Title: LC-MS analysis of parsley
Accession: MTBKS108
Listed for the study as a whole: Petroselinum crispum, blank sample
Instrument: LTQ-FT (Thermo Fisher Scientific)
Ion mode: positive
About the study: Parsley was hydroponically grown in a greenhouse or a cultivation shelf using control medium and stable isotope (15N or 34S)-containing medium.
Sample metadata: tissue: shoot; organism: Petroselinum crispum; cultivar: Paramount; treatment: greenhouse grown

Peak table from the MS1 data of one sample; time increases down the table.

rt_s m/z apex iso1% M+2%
6087 375.2687 6.7e4 35 -
6087 205.1953 5.0e4 18 -
6087 650.0172 3.9e4 - -
6087 617.3581 3.1e4 - -
6087 613.9077 2.8e4 - -
6087 736.6851 2.8e4 - -
6087 690.6397 2.6e4 - -
6087 552.5157 2.6e4 - -
6089 618.4295 1.2e5 43 -
6089 581.5591 4.7e4 - -
6089 649.9759 4.0e4 - -
6089 526.1741 4.0e4 - -
6089 480.4210 3.0e4 - -
6091 794.5075 1.1e5 43 -
6092 599.4109 5.4e4 - -
6092 405.2067 3.5e4 - -
6092 612.3803 2.8e4 - -
6096 336.3265 1.2e5 27 -
6096 745.4914 9.5e4 46 17
6096 581.5845 7.1e4 - -
6096 526.1971 6.5e4 - -
6096 583.4372 5.9e4 31 -
6096 480.4410 4.8e4 - -
6096 736.6663 4.1e4 - -
6096 442.0070 3.0e4 - -
6097 650.0022 5.8e4 - -
6097 836.5067 5.3e4 50 -
6097 822.4907 4.7e4 32 -
6097 805.4753 4.3e4 46 -
6097 1381.2084 4.3e4 - -
6097 690.6271 4.2e4 - -
6097 573.3316 3.9e4 - -
6097 773.3215 3.7e4 27 -
6097 552.5055 3.6e4 - -
6097 1104.9824 3.2e4 - -
6097 849.9934 2.7e4 - -
6097 757.3756 2.7e4 26 -
6099 752.3948 1.1e5 48 35
6099 780.4808 7.6e4 40 -
6099 819.4913 6.8e4 43 -
6099 581.5733 6.0e4 - -
6099 550.3176 4.4e4 33 -
6099 613.8888 3.9e4 - -
6099 794.4591 3.9e4 51 -
6099 480.4330 3.7e4 - -
6099 150.4936 2.7e4 - -
6099 752.4919 2.6e4 47 -
6101 526.1905 5.3e4 - -
6103 653.5738 4.2e4 49 -
6103 736.6529 3.9e4 - -
6103 267.2110 3.3e4 - -
6105 393.2794 1.1e5 25 -
6105 203.1796 5.2e4 - -
6105 705.5661 4.6e4 39 -
6105 938.8687 3.5e4 - -
6106 1286.1753 3.7e4 104 61
6106 702.2156 3.5e4 53 34
6106 937.8658 3.2e4 - -
6106 590.3667 2.6e4 - -
6109 141.6878 3.4e4 - -
6109 203.1792 3.0e4 - -
6111 792.4807 1.1e5 42 -
6111 529.3053 5.6e4 19 -
6111 649.9886 5.0e4 - -
6111 526.1844 4.9e4 - -
6111 613.8792 4.0e4 - -
6111 690.6120 3.5e4 - -
6111 552.4952 3.0e4 - -
6112 711.4335 1.1e5 - -
6112 775.4658 8.0e4 41 -
6112 778.4654 6.3e4 37 -
6112 761.4499 6.1e4 44 -
6112 750.4336 5.9e4 40 -
6112 749.4495 3.2e4 - -
6112 691.3742 2.8e4 36 -
6114 712.4129 2.8e4 - -
6116 405.2068 4.0e4 - -
6116 580.3289 3.3e4 - -
6117 913.6813 2.8e4 72 -
6119 1118.6789 3.0e4 61 -
6119 796.5236 2.9e4 - -
6120 581.5623 4.3e4 - -
6120 526.1777 4.0e4 - -
6120 649.9790 3.9e4 - -
6120 736.6394 2.5e4 - -
6122 890.5671 2.8e4 45 -
6123 581.5875 8.2e4 - -
6123 526.2014 7.8e4 - -
6123 650.0082 7.2e4 - -
6123 613.8965 5.6e4 - -
6123 690.6308 4.8e4 - -
6123 1381.2159 4.3e4 - -
6123 442.0107 4.0e4 - -
6123 381.0434 2.7e4 - -
6123 502.2829 2.6e4 - -
6125 685.3032 1.1e5 30 9
6125 667.4066 9.9e4 11 15
6125 685.2817 5.9e4 24 12
6125 480.4457 5.7e4 - -
6125 705.4237 4.5e4 - -
